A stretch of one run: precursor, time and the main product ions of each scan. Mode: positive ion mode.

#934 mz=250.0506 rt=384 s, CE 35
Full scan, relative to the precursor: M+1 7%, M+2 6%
208.997 <100>
226.915 <27>
232.009 <6>
233.907 <8>
234.866 <38>

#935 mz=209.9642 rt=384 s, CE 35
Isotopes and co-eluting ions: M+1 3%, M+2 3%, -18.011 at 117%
169.045 <13>
186.843 <4>
191.903 <100>
192.999 <6>
194.063 <46>
195.040 <5>

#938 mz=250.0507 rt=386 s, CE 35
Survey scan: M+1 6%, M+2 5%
115.034 <6>
173.117 <15>
208.958 <100>
209.987 <13>
226.853 <25>
231.061 <5>
232.126 <6>
233.076 <18>
234.176 <10>
234.954 <54>

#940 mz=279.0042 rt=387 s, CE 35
149.056 <21>
167.031 <8>
193.085 <5>
201.069 <8>
204.866 <68>
221.138 <5>
235.053 <8>
237.835 <100>
260.883 <24>
263.072 <7>

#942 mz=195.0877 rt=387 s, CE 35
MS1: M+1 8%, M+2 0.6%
111.088 <5>
138.115 <38>
152.198 <5>
154.915 <100>
178.060 <27>
179.123 <9>

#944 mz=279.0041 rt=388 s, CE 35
149.038 <22>
167.136 <8>
204.936 <53>
205.969 <6>
221.173 <6>
235.153 <7>
238.041 <100>
239.035 <11>
255.764 <11>
261.057 <19>

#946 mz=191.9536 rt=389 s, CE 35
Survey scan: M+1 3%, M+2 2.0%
176.928 <100>

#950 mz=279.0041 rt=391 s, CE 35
149.118 <15>
167.091 <5>
204.872 <41>
235.137 <5>
237.835 <100>
238.972 <8>
260.886 <22>

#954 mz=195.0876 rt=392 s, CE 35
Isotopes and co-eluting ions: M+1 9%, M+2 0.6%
139.146 <100>
152.147 <5>
155.024 <89>
172.934 <5>
178.042 <22>
179.164 <8>

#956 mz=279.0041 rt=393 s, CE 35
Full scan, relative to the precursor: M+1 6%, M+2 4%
149.145 <16>
167.047 <8>
204.864 <48>
221.120 <6>
237.225 <21>
237.886 <100>
238.957 <13>
255.223 <8>
255.827 <7>
260.885 <25>

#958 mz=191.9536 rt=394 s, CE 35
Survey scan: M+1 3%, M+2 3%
176.970 <100>

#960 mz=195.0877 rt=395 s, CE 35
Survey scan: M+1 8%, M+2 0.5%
138.097 <32>
139.088 <98>
152.152 <5>
155.031 <100>
178.020 <21>
179.006 <8>

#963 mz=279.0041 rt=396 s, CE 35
149.118 <29>
166.998 <10>
193.192 <7>
204.864 <94>
206.989 <7>
235.024 <11>
238.025 <100>
255.754 <11>
260.850 <29>
263.160 <6>

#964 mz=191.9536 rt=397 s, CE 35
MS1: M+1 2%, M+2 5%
176.954 <100>

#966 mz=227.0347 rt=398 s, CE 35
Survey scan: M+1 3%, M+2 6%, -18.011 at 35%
155.035 <7>
169.171 <10>
181.216 <6>
185.914 <13>
195.131 <5>
209.084 <100>
210.049 <9>
211.026 <9>
212.046 <6>

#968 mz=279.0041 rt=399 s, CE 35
149.025 <17>
167.079 <6>
204.910 <48>
221.167 <5>
235.126 <4>
236.972 <17>
237.892 <100>
238.936 <10>
252.020 <4>
261.039 <17>

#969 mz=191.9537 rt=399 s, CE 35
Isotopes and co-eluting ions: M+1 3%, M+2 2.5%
176.978 <100>

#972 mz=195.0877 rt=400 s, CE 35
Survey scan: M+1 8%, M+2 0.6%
138.117 <40>
139.098 <100>
154.999 <92>
168.163 <5>
173.019 <7>
178.087 <24>
179.141 <9>

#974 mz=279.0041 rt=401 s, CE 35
149.116 <17>
167.041 <7>
204.920 <50>
235.189 <5>
237.187 <29>
237.951 <100>
238.949 <13>
255.771 <11>
260.760 <29>
261.910 <4>

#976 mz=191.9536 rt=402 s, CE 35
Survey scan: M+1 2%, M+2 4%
176.980 <100>

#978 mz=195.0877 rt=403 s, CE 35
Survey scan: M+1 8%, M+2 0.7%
138.094 <28>
139.153 <100>
151.840 <7>
154.926 <82>
172.976 <5>
178.045 <22>
179.131 <6>

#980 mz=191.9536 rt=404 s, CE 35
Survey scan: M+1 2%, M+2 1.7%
176.977 <100>
177.949 <6>

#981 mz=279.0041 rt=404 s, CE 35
149.044 <30>
167.069 <8>
193.070 <8>
201.182 <10>
204.893 <93>
221.027 <7>
235.160 <15>
238.024 <100>
255.899 <8>
260.890 <31>

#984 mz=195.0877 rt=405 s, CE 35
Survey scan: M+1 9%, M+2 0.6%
138.086 <33>
139.116 <100>
152.064 <7>
155.099 <86>
178.028 <27>
179.149 <5>

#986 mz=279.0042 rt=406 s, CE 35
149.134 <12>
167.130 <7>
204.945 <42>
205.985 <4>
235.170 <5>
237.797 <100>
238.953 <9>
255.723 <8>
260.257 <6>
260.951 <19>

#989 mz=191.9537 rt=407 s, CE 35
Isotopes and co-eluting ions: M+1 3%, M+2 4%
176.945 <100>

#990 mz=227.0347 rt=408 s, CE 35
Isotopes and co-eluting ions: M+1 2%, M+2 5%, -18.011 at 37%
154.909 <10>
169.217 <10>
185.919 <9>
191.230 <11>
208.994 <100>
210.078 <6>
211.144 <11>
212.131 <5>

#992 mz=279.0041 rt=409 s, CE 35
149.024 <17>
167.126 <8>
204.912 <48>
221.155 <6>
235.094 <6>
237.008 <19>
237.898 <100>
238.959 <10>
260.298 <8>
261.007 <20>

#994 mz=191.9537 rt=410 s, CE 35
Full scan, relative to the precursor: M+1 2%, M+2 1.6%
176.990 <100>

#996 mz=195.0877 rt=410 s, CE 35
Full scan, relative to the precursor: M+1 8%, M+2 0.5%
138.117 <33>
139.114 <100>
152.071 <4>
154.963 <96>
178.009 <20>
179.099 <8>

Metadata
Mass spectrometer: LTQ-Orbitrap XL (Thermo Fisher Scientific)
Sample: a blank or control run
Title: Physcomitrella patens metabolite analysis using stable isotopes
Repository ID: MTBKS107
